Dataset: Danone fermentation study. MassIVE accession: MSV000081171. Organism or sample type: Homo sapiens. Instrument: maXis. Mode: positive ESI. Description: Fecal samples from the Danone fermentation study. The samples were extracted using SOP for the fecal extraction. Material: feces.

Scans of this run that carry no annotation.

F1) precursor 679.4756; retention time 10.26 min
81.0276,"7.1";
87.0429,"6.0";
99.0787,"10.4";
117.0901,"8.7";
175.1295,"5.5";
186.1269,"4.1";
200.1246,"3.7";
215.1463,"3.4";
228.8170,"7.3";
233.1770,"5.0";
247.8270,"7.0";
267.1830,"3.7";
327.0769,"5.8";
337.1053,"51.1";
338.1127,"9.9";
365.1357,"100.0";
366.1375,"21.1";
367.1409,"3.4";
383.1404,"4.9";
389.2509,"5.9";
409.2727,"5.4";
439.2020,"9.9";
440.2042,"5.9";
447.2937,"8.1";
495.2669,"14.0";
496.2731,"4.9";
551.3239,"10.8";
563.3699,"4.3";
607.3889,"9.0";
663.4537,"22.2";
664.4646,"13.3";
676.5056,"3.5";
676.7841,"9.8";
677.1425,"6.4";
677.4054,"19.4";
677.4596,"5.9"

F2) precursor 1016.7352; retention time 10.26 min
81.0298,"13.2";
87.0425,"71.2";
99.0797,"13.0";
117.0917,"14.0";
157.1266,"10.9";
175.1310,"10.5";
233.1770,"12.9";
313.1967,"8.2";
371.2383,"10.7";
389.2496,"11.9";
505.3383,"9.8";
563.3730,"10.5";
621.4203,"8.7";
622.4289,"9.8";
679.4558,"22.0";
680.4783,"13.9";
737.5050,"24.9";
796.5419,"13.0";
853.5833,"23.4";
854.5912,"9.6";
911.6346,"14.5";
912.6277,"11.1";
969.6821,"10.0";
970.6794,"9.3";
994.6766,"26.3";
995.1876,"24.9";
995.6866,"16.3";
1012.7211,"10.5";
1013.7255,"33.2";
1014.7371,"12.7";
1015.0485,"8.5";
1015.2056,"79.1";
1016.7238,"100.0"

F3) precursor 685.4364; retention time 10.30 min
81.0305,"0.6";
87.0425,"0.6";
99.0789,"0.5";
117.0893,"0.7";
175.1325,"0.7";
233.1742,"0.5";
244.1637,"0.5";
273.1888,"0.5";
325.2199,"0.6";
409.2708,"0.6";
447.2932,"0.9";
505.3391,"0.7";
563.3753,"0.5";
621.4186,"0.7";
665.4619,"1.1";
679.4658,"1.1";
679.8137,"0.5";
685.4361,"100.0"

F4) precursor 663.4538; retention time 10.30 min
251.0461,"10.3";
252.0479,"2.8";
307.1081,"5.5";
327.0770,"31.5";
328.0800,"5.3";
383.1427,"25.9";
384.1467,"7.6";
439.2018,"44.4";
440.2065,"19.2";
495.2663,"87.4";
496.2715,"27.0";
497.2679,"5.4";
551.3283,"65.6";
552.3327,"21.9";
553.3364,"2.9";
607.3919,"36.3";
608.3950,"14.4";
609.3918,"2.9";
661.4352,"2.8";
661.4745,"2.8";
661.5137,"3.1";
663.4554,"100.0"

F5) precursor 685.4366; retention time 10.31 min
81.0302,"0.6";
87.0420,"0.5";
99.0785,"0.7";
117.0914,"1.2";
175.1341,"0.6";
186.1223,"0.8";
215.1457,"1.0";
233.1757,"0.8";
247.8283,"0.7";
248.1654,"0.7";
267.1770,"1.0";
273.1861,"0.6";
305.8747,"1.0";
363.9164,"0.6";
409.2704,"0.6";
438.2903,"0.7";
447.2939,"0.8";
467.3135,"0.9";
505.3354,"0.9";
525.3509,"0.6";
563.3787,"0.7";
621.4201,"0.7";
622.4213,"0.5";
665.4645,"0.6";
679.4623,"1.3";
685.4365,"100.0"

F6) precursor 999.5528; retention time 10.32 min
337.1041,"100.0";
338.1090,"15.9";
339.1073,"3.3";
685.4349,"13.4";
686.4441,"6.8"

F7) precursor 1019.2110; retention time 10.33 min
81.0284,"0.6";
87.0436,"1.6";
99.0799,"0.9";
117.0900,"1.3";
158.1240,"0.6";
186.1214,"0.8";
302.2054,"0.6";
447.2912,"1.1";
505.3357,"1.7";
563.3858,"0.9";
621.4175,"1.5";
679.4509,"1.6";
680.4523,"0.7";
737.4984,"1.6";
738.4963,"0.9";
795.5466,"1.9";
796.5419,"0.8";
853.5839,"1.1";
854.5827,"1.2";
911.6331,"1.6";
912.6391,"0.8";
951.6541,"0.6";
969.6634,"0.8";
994.6838,"1.1";
995.1814,"1.9";
995.6809,"0.7";
1015.2075,"4.0";
1015.7169,"4.2";
1015.9631,"0.7";
1016.1233,"0.7";
1016.2292,"14.6";
1016.7338,"14.9";
1017.2345,"10.5";
1017.3928,"0.6";
1017.6849,"19.3";
1019.2115,"100.0"

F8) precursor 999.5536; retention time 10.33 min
337.1044,"100.0";
338.1065,"19.1";
339.1097,"3.2";
685.4362,"21.5";
686.4376,"8.0"

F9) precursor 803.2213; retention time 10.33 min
87.0434,"5.0";
99.0783,"5.3";
101.0738,"4.5";
117.0877,"5.8";
141.0991,"3.8";
157.1175,"4.0";
229.1432,"3.8";
263.2588,"3.7";
371.2432,"3.9";
380.7494,"3.7";
496.3284,"5.8";
525.3483,"5.6";
545.3630,"3.5";
554.3776,"4.5";
603.4149,"4.0";
621.4230,"5.7";
664.3127,"3.8";
781.6574,"4.3";
783.8900,"3.7";
795.5387,"8.2";
796.4653,"3.3";
798.5684,"3.6";
799.5682,"4.1";
799.6076,"4.5";
800.2650,"4.2";
800.5515,"17.4";
800.8831,"7.5";
801.2307,"17.7";
801.5676,"19.0";
803.2194,"100.0"

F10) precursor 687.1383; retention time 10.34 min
267.1785,"3.1";
679.4590,"3.3";
685.1515,"5.4";
685.4372,"96.3";
687.1395,"100.0"

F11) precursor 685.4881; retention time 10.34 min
81.0300,"41.8";
87.0427,"33.4";
99.0799,"52.9";
115.0748,"27.5";
117.0897,"52.9";
157.1200,"28.7";
186.1237,"32.1";
233.1741,"35.9";
244.1650,"29.9";
247.8284,"62.3";
267.1793,"82.0";
273.1900,"32.6";
305.8715,"55.3";
325.2195,"64.0";
389.2482,"43.4";
409.2637,"52.7";
438.2881,"39.1";
447.2912,"91.1";
467.3104,"37.3";
467.8127,"29.9";
487.3244,"31.1";
496.3286,"56.9";
496.8292,"39.6";
505.3317,"61.3";
506.3410,"27.3";
525.3526,"43.1";
554.3723,"33.4";
563.3727,"51.7";
564.3800,"29.0";
621.4186,"69.2";
679.4642,"100.0"

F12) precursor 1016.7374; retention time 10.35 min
87.0424,"21.1";
99.0800,"7.3";
117.0889,"14.7";
157.1039,"7.1";
175.1309,"17.2";
186.1255,"7.8";
233.1744,"7.7";
271.1525,"7.8";
331.2174,"7.4";
389.2661,"6.7";
445.2759,"6.8";
447.2974,"22.3";
505.3375,"19.0";
506.3385,"13.0";
563.3794,"24.7";
564.3798,"6.9";
621.4145,"22.0";
679.4583,"15.1";
680.4657,"7.6";
735.5000,"7.5";
737.5002,"20.2";
795.5483,"32.6";
796.5555,"9.5";
853.5840,"25.2";
854.5735,"11.6";
911.6310,"18.7";
912.6278,"10.2";
969.6760,"16.8";
994.6863,"8.4";
995.1965,"11.7";
1009.6931,"7.7";
1013.7431,"8.6";
1014.2448,"11.9";
1014.7634,"10.6";
1015.2153,"26.7";
1016.7408,"100.0"

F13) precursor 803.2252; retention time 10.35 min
81.0319,"2.8";
87.0421,"3.6";
99.0790,"6.0";
101.0976,"2.4";
117.0891,"5.4";
143.0777,"2.7";
175.1359,"3.6";
186.1257,"3.4";
233.1725,"2.9";
244.1580,"3.6";
302.2098,"2.8";
438.2920,"3.7";
447.2940,"2.5";
496.3285,"3.9";
505.3435,"3.4";
555.8748,"2.5";
561.3738,"3.3";
583.8810,"3.3";
612.4151,"2.7";
680.4553,"2.7";
737.5048,"4.4";
750.5066,"2.8";
783.8782,"4.2";
795.5579,"4.2";
799.5695,"4.1";
799.6271,"4.9";
800.5558,"10.2";
800.8813,"7.5";
801.2274,"14.6";
801.3828,"2.4";
801.5685,"14.2";
803.2189,"100.0"

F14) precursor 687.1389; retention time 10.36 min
117.0894,"2.1";
215.1443,"2.3";
244.1666,"2.1";
247.8325,"2.3";
305.8720,"2.1";
389.2520,"2.2";
438.2881,"2.5";
447.2959,"2.5";
467.3144,"2.1";
496.3302,"2.2";
563.3812,"2.1";
679.4614,"3.6";
685.1506,"4.5";
685.4373,"67.9";
687.1392,"100.0"

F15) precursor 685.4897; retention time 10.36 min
81.0301,"32.8";
99.0788,"52.4";
101.0937,"42.9";
117.0892,"46.5";
157.1060,"36.6";
157.1198,"60.1";
175.1311,"47.8";
186.1242,"36.1";
233.1745,"40.3";
247.8292,"32.0";
267.1777,"58.2";
273.1851,"47.6";
305.8734,"65.4";
325.2187,"47.9";
380.2440,"35.3";
389.2515,"60.3";
403.2436,"39.7";
409.2668,"61.8";
438.2872,"40.1";
438.7917,"31.9";
447.2983,"73.0";
467.3109,"32.8";
496.3307,"63.6";
505.3336,"84.5";
525.3499,"33.8";
525.8508,"32.0";
563.3799,"53.2";
621.4189,"82.1";
679.4616,"100.0";
680.4702,"44.9"

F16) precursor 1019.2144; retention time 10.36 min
87.0426,"1.3";
99.0777,"0.8";
115.0740,"0.9";
117.0891,"1.7";
175.1279,"1.2";
389.2489,"0.9";
447.2965,"1.7";
503.3242,"0.7";
505.3233,"0.9";
563.3752,"1.7";
564.3884,"0.6";
621.4240,"1.0";
622.4154,"0.9";
679.4575,"3.1";
680.4633,"0.6";
735.4860,"0.7";
737.5033,"2.4";
738.5048,"1.4";
795.5505,"2.7";
853.5936,"2.9";
854.5875,"1.0";
911.6380,"1.6";
912.6504,"1.1";
969.6675,"2.0";
970.6646,"0.8";
994.6816,"1.3";
1015.2127,"0.9";
1015.7393,"1.7";
1015.8268,"0.7";
1016.2345,"6.9";
1016.7327,"9.5";
1017.2314,"6.3";
1017.3367,"0.6";
1017.5941,"0.6";
1017.6919,"11.8";
1019.2138,"100.0"

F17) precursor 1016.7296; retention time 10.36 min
87.0429,"14.8";
99.0795,"17.4";
115.0739,"5.7";
117.0916,"24.1";
157.1232,"10.0";
175.1322,"15.0";
302.2083,"6.2";
331.2353,"5.4";
389.2453,"8.2";
447.2876,"8.6";
448.2997,"9.8";
503.3330,"6.2";
505.3363,"18.6";
506.3461,"5.6";
563.3212,"6.0";
563.3759,"14.6";
564.3765,"6.1";
621.4189,"16.4";
679.4537,"25.0";
680.4664,"12.9";
737.5082,"39.4";
738.4988,"17.2";
795.5429,"21.9";
796.5535,"14.0";
797.5400,"5.8";
851.5644,"5.9";
853.5833,"28.8";
854.6026,"9.2";
911.6299,"17.3";
912.6352,"13.0";
969.6666,"12.0";
994.6999,"8.7";
995.1950,"8.5";
1013.7247,"9.8";
1015.2056,"12.7";
1016.7333,"100.0"

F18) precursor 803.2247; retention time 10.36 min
87.0409,"6.1";
99.0807,"3.5";
117.0907,"5.0";
175.1343,"4.3";
186.1224,"4.7";
233.1743,"3.2";
287.1951,"2.9";
305.8720,"2.5";
329.2015,"2.5";
331.2036,"2.6";
351.2260,"3.0";
369.9174,"3.1";
409.2684,"3.1";
447.3011,"3.0";
467.3070,"3.5";
496.3369,"3.9";
554.3762,"3.2";
554.8627,"2.5";
612.4139,"2.9";
687.4800,"3.0";
728.9854,"2.4";
781.6456,"2.7";
795.5501,"5.9";
799.5385,"8.3";
799.5832,"7.4";
799.9096,"2.4";
800.2679,"3.3";
800.4775,"2.7";
800.5451,"4.7";
800.6222,"3.9";
800.8961,"10.2";
801.0655,"4.6";
801.2279,"16.4";
801.5676,"15.5";
803.2258,"100.0"

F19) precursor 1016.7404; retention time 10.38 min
87.0427,"5.7";
99.0815,"5.7";
117.0893,"12.9";
175.1324,"10.0";
215.1656,"8.8";
313.1961,"5.7";
389.2445,"6.1";
445.2807,"6.3";
447.2904,"13.5";
487.3263,"6.1";
505.3445,"19.6";
563.3757,"15.8";
564.3693,"8.8";
621.4172,"12.9";
622.4211,"13.8";
679.4603,"14.5";
680.4682,"6.5";
737.5022,"27.8";
738.5075,"7.3";
795.5438,"25.8";
796.5629,"6.9";
853.5857,"12.3";
854.5831,"13.1";
855.6074,"5.4";
911.6277,"12.2";
912.6241,"7.9";
969.6796,"10.5";
970.6621,"5.4";
995.6785,"6.3";
1007.7173,"6.7";
1013.7142,"6.1";
1013.7739,"8.0";
1014.2579,"5.6";
1014.7441,"8.8";
1015.2119,"10.9";
1016.7424,"100.0"

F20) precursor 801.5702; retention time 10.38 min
87.0401,"24.7";
99.0791,"49.4";
101.0954,"24.3";
117.0884,"57.0";
157.1045,"29.1";
175.1312,"40.2";
233.1736,"45.0";
273.1888,"37.9";
319.2100,"30.7";
389.2635,"35.9";
447.3000,"33.9";
503.3227,"35.1";
505.3306,"25.1";
554.3608,"26.7";
554.8665,"27.5";
583.3831,"31.9";
686.8052,"23.9";
699.4775,"27.5";
783.5512,"26.3";
795.5572,"37.9";
796.5670,"26.7";
797.5830,"36.3";
798.5768,"30.7";
799.5347,"30.3";
799.6072,"56.2";
799.9140,"26.7";
801.5784,"100.0"

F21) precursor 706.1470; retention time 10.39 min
99.0811,"3.3";
243.1003,"3.3";
337.1000,"4.4";
365.1358,"100.0";
366.1370,"19.9";
387.2425,"3.1";
438.2842,"3.2";
663.3181,"3.7";
686.8010,"11.3";
687.1491,"18.1";
687.4761,"12.2";
687.8001,"5.8";
702.5380,"4.4";
703.4638,"4.6";
703.5165,"5.8";
703.8195,"8.6";
704.1631,"3.7";
704.4793,"7.8";
706.1473,"52.6"

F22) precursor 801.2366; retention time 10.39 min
87.0439,"31.2";
99.0793,"23.0";
175.1294,"36.7";
229.1445,"24.5";
233.1725,"25.1";
262.2450,"18.9";
263.2514,"18.4";
389.2448,"18.9";
420.3031,"19.5";
438.2874,"32.4";
438.7860,"25.1";
467.3148,"34.4";
495.3295,"24.5";
496.3381,"28.3";
525.8531,"23.0";
583.3898,"20.4";
583.8995,"22.5";
584.3916,"18.7";
619.3895,"20.1";
621.4066,"18.4";
690.4814,"18.4";
699.9870,"19.5";
737.5004,"23.9";
795.5524,"25.9";
795.8970,"25.6";
797.5646,"29.4";
797.6163,"23.3";
799.5342,"21.0";
799.5717,"32.4";
799.6322,"20.7";
801.2271,"100.0"

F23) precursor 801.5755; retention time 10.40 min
99.0766,"23.2";
101.0935,"27.1";
175.1307,"41.2";
233.1756,"20.9";
389.2477,"27.1";
438.2893,"21.9";
447.2946,"19.3";
487.3369,"18.5";
496.3364,"19.3";
496.8327,"20.6";
505.3358,"21.4";
525.8502,"19.1";
554.3660,"20.6";
554.8743,"24.5";
555.3674,"15.9";
583.3919,"24.3";
583.8952,"16.4";
621.4022,"18.0";
737.5023,"19.6";
795.5475,"20.1";
796.5540,"19.8";
797.5516,"28.7";
797.6006,"25.1";
798.5395,"33.2";
799.2399,"18.8";
799.5748,"19.8";
799.6412,"40.5";
799.9217,"21.7";
801.5764,"100.0"

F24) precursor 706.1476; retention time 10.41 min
87.0425,"6.0";
117.0877,"5.5";
233.0721,"4.2";
247.8263,"4.8";
365.0698,"4.4";
365.1362,"100.0";
366.1416,"15.7";
367.1377,"6.8";
445.2759,"5.6";
467.3081,"4.7";
641.4717,"4.1";
679.4373,"4.2";
686.7244,"4.5";
686.8045,"15.0";
687.1396,"24.2";
687.4703,"12.4";
702.4008,"5.1";
703.5238,"5.2";
703.8270,"8.2";
704.1641,"4.6";
704.4858,"12.9";
704.5743,"6.3";
706.1473,"62.1"

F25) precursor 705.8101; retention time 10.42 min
81.0274,"7.6";
87.0426,"7.5";
99.0793,"5.6";
115.0758,"5.0";
117.0881,"5.4";
186.1200,"4.1";
229.1429,"4.2";
233.1734,"5.6";
285.8538,"4.1";
365.0499,"4.6";
365.1362,"100.0";
366.1365,"24.3";
380.2643,"4.9";
561.3645,"4.0";
621.4203,"3.5";
686.8002,"20.7";
687.1403,"19.5";
687.4746,"18.4";
702.4883,"3.7";
702.5235,"3.9";
703.4440,"5.9";
703.5172,"7.4";
703.5725,"5.6";
703.8138,"5.2";
704.1584,"15.6";
705.8089,"80.8"

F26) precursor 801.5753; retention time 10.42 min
99.0788,"18.5";
371.2447,"20.6";
389.2452,"21.6";
438.7924,"27.2";
447.2860,"21.4";
486.3134,"20.6";
496.3276,"30.3";
496.8259,"28.2";
525.3527,"16.6";
554.3654,"34.8";
612.4063,"18.2";
621.4108,"26.7";
641.4370,"16.9";
679.4609,"22.4";
713.4905,"20.6";
737.5161,"20.3";
738.5107,"31.1";
795.5574,"31.9";
796.5521,"28.0";
799.5339,"27.4";
799.5805,"17.7";
799.6241,"25.9";
801.5710,"100.0"

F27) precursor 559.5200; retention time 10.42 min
87.0432,"2.6";
90.9719,"1.3";
139.0695,"1.7";
145.0839,"1.0";
165.0882,"1.1";
165.1573,"1.3";
182.8465,"2.0";
203.1323,"0.9";
215.1349,"1.8";
220.9795,"1.3";
226.9549,"2.4";
243.2822,"1.2";
282.2739,"1.0";
292.9961,"0.9";
310.8523,"1.2";
312.9607,"1.1";
325.2181,"1.0";
337.0966,"1.5";
349.2140,"1.7";
389.2183,"0.9";
429.2846,"1.2";
477.5071,"1.5";
494.9896,"1.2";
515.3238,"1.4";
518.0742,"0.9";
539.3247,"1.2";
541.4811,"0.9";
556.0091,"1.2";
556.3660,"1.0";
557.3903,"1.6";
557.4492,"1.1";
557.8953,"1.2";
559.5175,"100.0"

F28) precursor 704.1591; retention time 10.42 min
87.0419,"5.9";
117.0909,"5.9";
215.1683,"5.8";
337.1043,"6.2";
365.1367,"100.0";
366.1448,"23.0";
383.2698,"5.5";
417.2602,"5.3";
439.2913,"4.4";
445.2714,"4.4";
466.4219,"4.4";
679.4633,"4.5";
686.8012,"5.5";
700.4722,"5.9";
701.1876,"5.3";
701.3981,"4.3";
701.4968,"7.1";
702.5311,"4.4";
704.1626,"7.0"

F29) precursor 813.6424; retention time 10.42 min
87.0433,"9.7";
99.0784,"5.5";
175.1409,"6.2";
284.2671,"13.1";
337.0966,"5.5";
469.3028,"5.4";
615.4471,"5.7";
685.4497,"9.8";
686.8071,"6.8";
687.4698,"5.0";
706.8223,"7.5";
710.4817,"5.0";
720.5060,"5.0";
740.4680,"5.0";
742.5380,"8.3";
743.5677,"4.7";
766.5201,"5.0";
783.8779,"6.4";
786.5306,"5.2";
787.5684,"5.9";
809.5740,"10.8";
810.5978,"13.3";
810.6891,"5.2";
811.3835,"4.8";
811.5580,"10.8";
811.6246,"20.2";
811.8868,"6.9";
812.0664,"12.0";
813.6429,"100.0"

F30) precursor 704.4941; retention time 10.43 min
87.0428,"8.5";
101.0947,"4.3";
117.0886,"5.3";
157.1222,"6.5";
186.1243,"4.0";
247.1550,"5.4";
286.8633,"5.6";
365.1343,"100.0";
366.1447,"10.2";
409.2644,"5.0";
417.2575,"3.9";
423.2639,"4.1";
447.2884,"6.3";
496.3264,"4.5";
496.8282,"5.1";
505.3302,"5.5";
563.3660,"3.8";
686.2742,"4.0";
686.7943,"7.7";
687.1351,"4.5";
700.4479,"3.9";
701.4135,"5.1";
701.5209,"8.8";
702.5137,"6.2"

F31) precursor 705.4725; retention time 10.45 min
81.0304,"6.4";
87.0412,"7.1";
117.0888,"5.0";
145.0828,"9.7";
157.1011,"5.6";
200.1186,"4.9";
233.1776,"5.9";
247.8324,"9.0";
306.2036,"7.4";
365.1342,"100.0";
366.1377,"20.8";
447.3114,"5.1";
583.4048,"5.6";
649.4263,"5.0";
679.4522,"6.1";
687.1379,"12.8";
687.4723,"5.8";
703.5002,"6.1";
703.5461,"5.9";
703.6048,"5.6";
703.8120,"7.7";
705.4714,"89.7"

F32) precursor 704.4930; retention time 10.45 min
87.0411,"13.2";
117.0942,"8.0";
186.1180,"5.2";
203.1248,"6.3";
233.1736,"5.8";
247.8270,"9.3";
302.2042,"7.2";
365.1366,"100.0";
366.1357,"30.4";
383.2514,"5.1";
389.2307,"8.0";
438.2918,"8.1";
447.2937,"8.3";
467.3067,"9.4";
505.3262,"4.8";
554.8607,"5.1";
561.3610,"5.4";
621.4226,"7.3";
679.4653,"6.2";
686.8049,"9.2";
687.1198,"4.8";
701.4066,"5.9";
701.5283,"9.9";
702.1558,"5.1";
702.4926,"9.5";
704.4946,"23.9"

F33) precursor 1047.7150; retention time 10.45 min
87.0204,"2.2";
87.0426,"10.7";
88.0508,"2.5";
89.0513,"3.5";
203.1331,"3.3";
215.1360,"2.2";
215.1657,"2.4";
261.1744,"2.4";
385.2509,"3.0";
443.3503,"2.8";
475.2816,"2.3";
648.1145,"2.7";
738.4730,"2.6";
795.5638,"4.8";
797.5408,"2.6";
805.5275,"2.4";
847.6343,"2.1";
854.6044,"2.4";
880.5635,"2.4";
963.1486,"2.4";
995.1455,"2.3";
995.9474,"3.2";
1009.6805,"4.2";
1018.6987,"5.1";
1019.7351,"3.1";
1022.6299,"2.5";
1023.6899,"9.0";
1024.1946,"5.9";
1024.6937,"6.4";
1029.1647,"2.1";
1044.2362,"11.7";
1044.5607,"3.1";
1044.7302,"12.7";
1045.2366,"19.0";
1045.7533,"4.5";
1047.7229,"100.0"

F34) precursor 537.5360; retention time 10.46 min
281.2940,"23.1";
282.2794,"100.0";
283.2827,"18.7";
299.3040,"19.5";
300.3098,"4.4";
537.5361,"72.8"

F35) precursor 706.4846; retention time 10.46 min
87.0430,"9.5";
117.0899,"7.5";
157.1211,"3.4";
186.1230,"3.5";
200.1216,"2.8";
247.8272,"3.9";
313.2031,"2.7";
353.9120,"2.9";
365.1368,"45.2";
366.1387,"13.0";
437.2886,"3.2";
438.2899,"3.8";
466.3036,"2.7";
467.3075,"3.9";
476.3345,"2.9";
505.3354,"3.7";
679.4546,"3.7";
686.8074,"8.8";
687.1295,"5.4";
687.4603,"2.6";
703.8214,"4.6";
704.1528,"7.8";
704.4943,"9.2";
704.8303,"9.9";
704.9664,"3.9";
706.4818,"100.0"

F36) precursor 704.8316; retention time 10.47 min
87.0429,"11.1";
99.0810,"11.0";
117.0896,"16.4";
157.1232,"5.5";
173.1174,"5.7";
233.1768,"6.5";
247.8260,"7.0";
267.1748,"8.6";
273.1887,"6.9";
331.2156,"6.3";
365.1360,"100.0";
366.1405,"22.6";
389.2549,"10.9";
438.2896,"6.7";
447.2931,"7.9";
496.3294,"6.4";
677.4460,"5.6";
686.7969,"6.1";
699.1609,"6.1";
701.5359,"8.5";
702.1697,"6.7";
702.5316,"10.1";
702.6002,"6.9";
704.8215,"20.5"

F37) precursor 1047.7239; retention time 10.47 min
81.0311,"2.5";
87.0436,"9.5";
99.0796,"2.3";
117.0930,"3.6";
157.1212,"3.4";
200.1197,"2.8";
203.1258,"1.9";
233.1716,"2.4";
365.1278,"1.8";
445.2786,"2.2";
515.3097,"1.8";
601.3897,"2.2";
639.9435,"1.8";
680.4561,"2.0";
687.1583,"2.2";
786.4418,"2.1";
795.5682,"3.5";
861.2604,"2.5";
911.6359,"1.9";
938.2346,"2.4";
987.8513,"2.3";
1017.6741,"1.8";
1018.7216,"2.4";
1019.2214,"1.8";
1023.7076,"2.7";
1024.2094,"2.2";
1025.1887,"2.4";
1043.7122,"2.4";
1044.1743,"3.8";
1044.2402,"11.5";
1044.6257,"2.4";
1044.7512,"12.9";
1045.2354,"14.8";
1045.7510,"13.1";
1046.1484,"3.7";
1047.7251,"100.0"

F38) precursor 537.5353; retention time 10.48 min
281.2941,"22.3";
282.2790,"95.7";
283.2816,"19.5";
299.3062,"24.9";
300.3076,"6.0";
537.5359,"100.0"

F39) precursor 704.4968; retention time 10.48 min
81.0282,"6.2";
87.0421,"23.7";
117.0866,"6.9";
145.0877,"7.2";
175.1301,"5.6";
186.1233,"7.8";
229.1408,"6.5";
233.1741,"7.9";
244.1655,"7.3";
255.1595,"6.0";
365.1357,"100.0";
366.1422,"20.8";
389.2558,"5.9";
438.2889,"7.7";
447.2912,"6.9";
467.3095,"6.0";
467.8188,"6.5";
505.3410,"9.2";
560.5117,"6.1";
563.3708,"7.3";
701.5536,"6.2";
702.5085,"8.3";
702.8342,"10.3"

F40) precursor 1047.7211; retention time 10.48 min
87.0428,"4.9";
200.1251,"2.7";
233.1731,"1.9";
253.1473,"1.7";
371.2408,"1.7";
447.2917,"2.2";
533.3481,"2.4";
546.3690,"2.0";
563.3891,"2.7";
679.4446,"2.6";
715.0811,"1.7";
737.5070,"2.1";
879.5773,"2.7";
968.6624,"1.8";
994.6523,"1.8";
997.6215,"1.9";
999.7551,"1.8";
1010.2154,"1.6";
1018.6979,"2.3";
1019.2042,"2.0";
1020.2578,"1.7";
1023.7008,"6.4";
1024.1956,"9.6";
1024.6979,"2.8";
1025.1888,"4.4";
1025.7080,"2.3";
1027.7142,"2.8";
1043.7703,"2.4";
1044.1094,"1.8";
1044.2328,"12.7";
1044.7313,"15.0";
1045.0734,"1.7";
1045.2419,"17.8";
1045.7496,"14.6";
1045.8994,"2.1";
1047.7181,"100.0"
